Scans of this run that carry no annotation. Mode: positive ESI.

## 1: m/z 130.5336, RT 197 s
113.0591 999; 113.9627 471; 114.1351 153

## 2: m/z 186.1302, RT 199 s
118.9419 246; 126.0481 208; 126.9667 151; 140.0737 202; 142.9617 219; 145.1113 619; 145.9311 270; 145.9513 160; 158.1194 205; 159.9732 240; 163.1126 762; 163.1443 148; 163.9431 175; 168.9885 231; 170.0817 190; 174.9495 178; 179.9457 222; 182.0262 231; 186.1292 999

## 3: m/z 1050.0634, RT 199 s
129.0529 999; 198.1087 436; 217.0895 281; 475.2545 408; 695.0291 263; 723.7776 380; 725.8254 188; 742.8088 197; 778.6120 314; 779.5513 300; 944.0056 183; 954.6033 160; 956.7652 192; 995.7686 145; 1012.9443 145

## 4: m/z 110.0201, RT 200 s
82.9975 243; 87.0046 386; 90.9933 28; 99.0157 181; 110.0195 999

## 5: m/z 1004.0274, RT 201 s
143.0513 110; 227.0209 36; 228.1208 171; 394.7387 66; 426.6661 84; 565.7938 174; 597.1919 82; 636.9442 248; 642.7874 151; 737.3533 72; 815.7186 186; 899.0391 92; 943.8368 184; 944.0052 999; 945.0057 381; 945.9718 204; 952.8657 130

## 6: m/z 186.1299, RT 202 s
119.9752 483; 126.9708 469; 127.0943 999; 127.1137 497; 128.9562 469; 130.0794 355; 130.1244 497; 140.0756 478; 145.0847 341; 145.1001 464; 146.1095 208; 163.1128 393; 163.9347 379; 168.0957 294

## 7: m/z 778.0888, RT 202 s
157.0835 211; 288.0069 245; 357.9493 233; 359.9410 180; 371.9683 171; 384.0112 279; 390.7515 171; 419.9930 214; 439.9921 43; 517.9076 164; 545.9373 177; 571.7054 74; 572.8823 233; 580.8764 140; 604.9214 161; 615.8165 90; 645.8636 161; 681.6945 211; 683.7704 40; 685.8364 158; 693.9958 999; 694.9785 133; 695.6374 43; 711.6997 161; 726.2186 205; 736.0292 406; 740.6403 102; 754.9026 205; 757.9838 245; 759.8754 152

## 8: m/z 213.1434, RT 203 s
110.9789 328; 125.9824 258; 172.9551 370; 194.0740 252; 195.1264 370; 213.1403 999

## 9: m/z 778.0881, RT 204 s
156.0835 198; 157.0880 79; 286.8903 142; 290.0478 190; 302.7646 195; 315.9447 140; 353.1247 116; 388.8602 100; 403.7375 127; 425.0599 121; 439.9833 111; 449.9471 129; 498.8955 124; 521.6498 100; 561.9736 285; 628.6717 132; 677.6451 237; 693.9959 999; 695.0026 285; 695.9892 108; 705.6484 82; 708.0339 76; 736.0656 311; 737.9897 42

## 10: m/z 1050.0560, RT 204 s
126.0509 158; 129.0531 999; 393.9247 54; 412.0563 143; 457.9105 115; 491.6838 100; 529.7189 128; 554.8265 84; 588.6273 99; 635.8143 112; 716.6309 104; 844.6505 80; 862.0096 66; 865.8205 67; 874.5657 122; 927.8847 49; 944.0031 72; 989.8106 74; 1006.9431 108; 1007.7195 76

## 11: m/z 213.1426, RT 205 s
145.0447 232; 149.9405 475; 152.0340 316; 154.0143 340; 189.9695 52; 199.0994 239; 213.1453 999

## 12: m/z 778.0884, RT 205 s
218.9414 183; 294.8397 196; 295.9390 170; 312.9551 173; 360.7458 209; 409.9418 183; 447.2101 64; 449.9533 331; 489.9997 235; 531.9697 222; 572.9955 170; 578.8952 177; 614.1293 157; 632.6228 235; 651.4146 215; 659.5681 138; 670.6028 254; 693.9393 273; 693.9945 999; 694.9605 103; 736.0341 193; 736.1143 129; 778.0801 286

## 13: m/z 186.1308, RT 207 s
89.0430 87; 105.0325 31; 117.9796 128; 126.9639 117; 127.0957 237; 140.0767 58; 142.0917 156; 144.8948 119; 145.1053 813; 154.0399 179; 154.9698 136; 163.1146 868; 163.9658 139; 168.1031 44; 181.0139 198; 182.1255 122; 186.1320 999

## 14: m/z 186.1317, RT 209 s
80.9461 39; 89.0629 75; 114.1134 141; 121.0682 84; 127.0808 141; 128.9491 36; 143.9606 70; 145.1025 169; 145.1312 87; 146.1075 131; 161.9769 106; 162.1088 113; 163.1131 999; 163.9467 184; 164.1183 219; 168.1004 134; 169.0858 77; 169.9982 117

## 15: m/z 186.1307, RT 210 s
121.0776 28; 124.0732 66; 126.9465 143; 127.0937 169; 128.9517 109; 129.9744 108; 143.9548 123; 145.1037 276; 154.9635 97; 161.9648 90; 163.0613 91; 163.1140 999; 163.8042 24; 164.1210 221; 186.1290 761

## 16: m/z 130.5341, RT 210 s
98.5112 999; 108.5182 729

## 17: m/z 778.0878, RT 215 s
100.9492 59; 164.9718 214; 174.8820 95; 234.9616 159; 310.7592 123; 332.2116 193; 366.8064 127; 392.0039 154; 479.1896 70; 482.9491 123; 497.7241 104; 549.8212 100; 549.9390 97; 559.7602 157; 561.9995 91; 596.8605 40; 654.8039 74; 670.3173 119; 676.9623 47; 693.9985 999; 698.6124 95; 725.9349 99; 736.0374 95; 736.1387 121; 740.9607 108; 741.4378 125; 742.0259 95; 778.0972 203

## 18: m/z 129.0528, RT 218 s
129.0497 999; 129.0907 684

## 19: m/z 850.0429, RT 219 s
216.9497 55; 221.1505 59; 221.9389 45; 249.8997 60; 299.9555 61; 300.9144 43; 309.9960 79; 319.9337 91; 320.9209 57; 322.9366 39; 337.9631 48; 361.9056 56; 400.0661 61; 411.9438 73; 412.9467 61; 431.9431 100; 452.9406 51; 469.9640 44; 531.8528 41; 563.9583 67; 583.9205 44; 599.7572 53; 603.9567 45; 632.1839 39; 652.7906 61; 655.9622 68; 668.7157 55; 675.9776 231; 682.8578 36; 695.6328 68; 703.6964 35; 741.2103 74; 807.9996 999; 809.0066 222; 810.0081 120; 850.0449 405

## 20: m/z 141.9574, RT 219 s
97.9710 999; 99.0783 48; 113.9620 159

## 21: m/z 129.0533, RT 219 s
128.0695 211; 129.0513 999

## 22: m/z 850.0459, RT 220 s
191.0321 95; 221.9486 48; 227.9216 68; 247.9394 51; 248.9180 52; 259.8496 71; 297.9196 55; 299.9260 64; 316.8872 61; 350.8453 56; 359.9458 72; 367.2043 64; 431.9413 57; 432.9459 59; 439.9046 46; 445.8654 48; 451.9595 110; 458.9225 57; 543.9823 60; 548.7949 65; 561.9646 56; 578.3149 56; 624.7777 57; 656.9807 46; 675.9792 100; 676.0248 106; 676.9885 76; 689.2950 51; 695.9916 65; 733.0569 51; 756.9255 77; 807.9167 67; 808.0005 999; 808.1259 57; 809.0065 134; 845.9869 58

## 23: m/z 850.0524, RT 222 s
132.9890 56; 227.1059 42; 260.8095 77; 264.1053 57; 297.1482 59; 317.9318 51; 340.9155 51; 344.9362 83; 350.9540 50; 382.8318 51; 409.2378 65; 434.8336 25; 451.9544 48; 451.9857 47; 461.7707 29; 471.9471 38; 501.2419 45; 511.2586 72; 543.9462 32; 563.9616 24; 565.9621 41; 583.9911 38; 586.0139 29; 635.9750 50; 655.9717 51; 675.9962 117; 676.9811 44; 677.9936 49; 694.8370 42; 718.3196 70; 752.8598 42; 790.0115 57; 800.0623 33; 807.8644 52; 807.9986 999; 809.0088 182

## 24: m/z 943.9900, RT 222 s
307.8506 120; 359.9974 55; 368.7184 83; 450.1718 94; 455.6615 97; 466.8827 135; 514.7324 99; 518.7338 112; 527.0174 67; 555.9567 101; 561.8243 136; 568.9073 64; 582.7911 73; 615.4827 87; 624.2377 50; 624.5820 27; 679.7921 83; 683.3429 67; 699.8419 71; 781.3926 46; 789.7120 99; 824.7947 87; 843.7137 64; 845.5474 115; 867.5184 87; 867.8952 74; 943.9921 999

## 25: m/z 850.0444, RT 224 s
227.1125 60; 228.1204 38; 236.9662 51; 247.9315 41; 256.9505 45; 293.9250 60; 299.9356 44; 339.9261 29; 349.9669 36; 356.1889 43; 370.9586 37; 379.1723 65; 389.9738 32; 391.9047 25; 397.2217 52; 442.0478 32; 458.7984 35; 459.9827 52; 461.9753 26; 523.9601 39; 536.7368 41; 543.9664 34; 563.9803 39; 592.0018 40; 616.9805 38; 675.9758 82; 742.6964 57; 794.8565 36; 808.0013 999; 808.9299 25; 809.0027 176; 812.4844 21; 812.9128 51; 828.9069 46; 850.0351 346

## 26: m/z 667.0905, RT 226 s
121.0924 69; 186.9978 103; 198.9007 76; 228.9187 69; 244.0809 86; 288.9886 80; 296.0671 35; 301.0150 84; 309.9509 105; 311.9430 31; 393.9774 47; 394.0832 89; 413.9394 115; 414.0839 67; 427.7820 58; 453.9443 100; 455.9845 82; 457.9216 50; 459.8641 60; 471.6999 52; 475.9942 48; 477.9784 80; 514.8750 72; 522.0061 73; 539.1206 81; 539.9883 59; 558.0043 73; 558.0829 59; 564.6738 52; 573.8217 62; 585.2603 123; 622.0351 999; 623.0400 232; 623.8358 63; 624.0298 72; 664.7989 63

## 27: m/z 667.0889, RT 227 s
176.0833 92; 240.9980 64; 264.8988 64; 292.9369 70; 329.9581 45; 337.9312 41; 350.9173 48; 382.8580 86; 393.9728 36; 395.9750 68; 399.9797 122; 413.9815 60; 439.0184 50; 448.7893 34; 454.1257 78; 468.8320 41; 477.9847 51; 491.9358 36; 539.9999 21; 567.2074 58; 588.7334 32; 596.1402 72; 621.8859 53; 622.0328 999; 623.0354 300; 623.2447 40; 626.9473 51; 643.9783 43; 649.9705 58

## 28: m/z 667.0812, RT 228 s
227.9887 53; 228.9080 80; 241.1461 83; 267.9406 64; 269.9818 68; 289.9405 41; 291.9414 115; 308.1245 39; 334.9697 64; 349.9636 89; 351.9649 65; 369.0086 125; 373.9179 75; 391.9561 50; 393.9772 52; 448.8936 48; 449.8073 59; 455.8175 57; 455.9773 51; 465.8050 42; 475.9892 61; 540.0099 144; 542.0244 69; 546.9524 68; 587.2123 54; 614.1982 35; 622.0264 999; 623.0278 62; 625.4191 58; 626.7906 50; 648.8735 105

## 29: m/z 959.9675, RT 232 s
157.0794 314; 213.1127 147; 228.1330 178; 306.9071 139; 344.0024 106; 472.8677 231; 486.7347 173; 488.6768 109; 490.0337 178; 510.9134 125; 540.9838 117; 673.6266 150; 722.6881 92; 725.8085 114; 729.9659 128; 748.8832 145; 763.7180 159; 822.8743 120; 843.9772 128; 856.3417 103; 879.8856 92; 898.7282 122; 900.6035 145; 904.6556 95; 922.0143 175; 957.9720 206; 958.0406 200; 959.9799 999

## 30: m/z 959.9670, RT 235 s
129.0534 373; 135.0496 457; 226.1018 560; 249.9657 572; 259.9495 90; 264.1284 289; 430.8738 217; 472.8166 301; 519.7739 572; 619.6241 156; 621.0118 439; 658.8512 211; 664.0634 367; 680.8041 193; 681.9808 253; 682.7371 247; 746.7052 193; 805.8982 277; 814.7901 132; 855.5034 198; 862.7593 235; 870.7037 271; 878.9519 301; 894.8497 235; 921.8789 223; 921.9796 193; 951.3125 277; 957.9932 999; 958.3452 265

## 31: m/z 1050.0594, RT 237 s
129.0013 172; 129.0532 999; 419.2186 112; 590.9482 115; 658.7797 112; 749.3014 39; 808.6978 99; 847.5984 133; 853.1141 44; 882.4346 188; 884.5187 119; 930.4881 85; 943.3111 156; 943.9604 89; 944.0417 259; 973.5544 108; 979.5319 149; 987.8127 30; 1005.6613 99

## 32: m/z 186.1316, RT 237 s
75.0255 139; 97.1027 94; 98.9856 130; 99.0612 133; 100.0635 53; 127.0917 535; 145.1066 516; 145.1897 114; 145.9283 86; 146.1042 290; 156.0993 104; 158.1187 183; 161.1061 130; 162.0088 123; 162.1001 138; 163.1145 999; 163.1519 34; 163.9356 74; 164.1197 437; 169.1276 85; 170.1231 78; 176.0005 165; 186.1300 586

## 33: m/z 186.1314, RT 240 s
99.0654 210; 117.0712 103; 121.1012 109; 127.0952 173; 128.9472 136; 130.0848 124; 143.9596 81; 145.1036 514; 145.1256 78; 158.1135 86; 161.1016 132; 161.9672 99; 163.1138 600; 163.9789 20; 164.1142 136; 168.1060 258; 181.1266 161; 186.1316 999

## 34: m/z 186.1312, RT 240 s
101.0419 45; 102.0391 66; 127.0950 145; 135.9448 40; 145.1036 351; 145.9276 65; 146.1126 63; 146.9576 34; 163.1135 999; 163.9400 44; 163.9733 57; 164.1160 127; 165.1116 68; 167.0715 60; 167.1077 46; 177.1272 46; 181.1156 46; 181.1417 67; 181.9495 48; 186.1311 994

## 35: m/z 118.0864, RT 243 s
113.9631 159; 118.0873 999

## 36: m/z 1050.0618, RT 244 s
126.0587 163; 129.0532 999; 130.0572 145; 226.0960 133; 433.1739 185; 485.8004 97; 565.9216 111; 577.9172 97; 594.9382 181; 600.8093 124; 609.7363 156; 633.7793 158; 706.8992 32; 715.4689 84; 730.8688 215; 761.9499 167; 821.9696 79; 830.5170 75; 856.7244 156; 857.6631 86; 869.6940 129; 869.9999 50; 876.5419 147; 878.8091 90; 899.5795 104; 921.8235 95; 928.7685 203; 943.9957 115; 951.0378 151; 954.7377 90; 959.7090 147; 990.4138 127; 994.1370 136; 995.7852 108; 1016.7059 181

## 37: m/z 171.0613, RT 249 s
131.9348 296; 171.0636 999

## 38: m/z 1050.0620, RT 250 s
129.0531 999; 130.0544 85; 131.0578 95; 142.0285 46; 156.0380 111; 198.1104 103; 228.1276 62; 303.9583 80; 494.9931 78; 511.9145 65; 683.6470 76; 808.5423 61; 810.2638 67; 833.4134 37; 847.8530 57; 848.2057 62; 852.8292 31; 910.7607 87; 938.7560 40; 971.3244 36; 998.4190 46; 1006.9230 96; 1012.0247 77

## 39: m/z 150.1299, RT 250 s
108.0541 28; 112.9526 114; 150.1297 999

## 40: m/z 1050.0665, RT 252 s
127.0712 34; 129.0545 999; 129.1557 25; 179.0658 79; 254.1551 76; 257.1198 73; 385.0685 59; 493.9412 54; 541.0989 79; 544.6225 104; 555.8920 66; 580.8866 80; 589.8397 41; 767.7007 76; 919.8265 44; 922.0027 86; 930.4202 72; 945.0587 68; 1028.8190 172; 1045.8530 148

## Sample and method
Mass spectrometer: maXis
Run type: blank
Data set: skin swabs
Keywords: skin swabs, lesions
